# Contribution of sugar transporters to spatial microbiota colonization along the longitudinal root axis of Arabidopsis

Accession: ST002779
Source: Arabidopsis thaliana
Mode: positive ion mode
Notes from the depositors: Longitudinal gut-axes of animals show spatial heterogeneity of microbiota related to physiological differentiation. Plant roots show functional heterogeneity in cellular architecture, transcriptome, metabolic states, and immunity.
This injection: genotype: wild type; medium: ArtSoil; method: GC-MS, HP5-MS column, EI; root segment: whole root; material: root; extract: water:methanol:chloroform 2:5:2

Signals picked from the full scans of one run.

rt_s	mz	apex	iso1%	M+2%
314	184.038	1.4e5	11	3
315	77.021	2.4e5	-	-
315	134.041	1.1e5	10	4
315	214.048	5.6e4	12	-
315	146.079	3.7e4	-	-
316	74.047	5.7e4	-	-
316	73.046	6.3e5	-	-
316	200.069	4.0e5	12	4
316	75.025	3.1e5	-	-
316	68.994	6.7e4	-	-
316	89.041	6.0e4	10	-
316	108.024	5.2e4	-	-
316	80.032	4.7e4	-	-
316	88.056	3.6e4	-	-
316	199.050	3.5e4	-	-
317	147.065	1.5e5	16	-
317	281.049	4.4e5	28	17
317	79.041	1.3e5	-	-
317	265.017	7.2e4	-	-
317	248.986	4.1e4	25	28
317	207.031	3.2e4	-	-
317	221.082	3.0e5	22	11
317	263.109	5.3e4	25	-
328	113.052	3.3e5	10	3
331	281.047	3.9e4	27	17
334	73.046	2.4e5	-	-
334	89.038	5.1e4	-	-
334	74.044	3.5e4	-	-
334	104.051	4.0e4	9	5
345	102.036	6.0e4	-	-
349	152.051	2.4e5	13	4
349	166.066	3.8e4	-	-
351	207.031	3.0e5	-	-
351	295.100	7.8e4	31	18
351	208.031	5.9e4	-	-
351	209.026	4.0e4	-	-
363	207.031	5.0e5	-	-
363	295.100	1.3e5	29	17
363	208.031	1.0e5	-	-
363	209.026	6.6e4	-	-
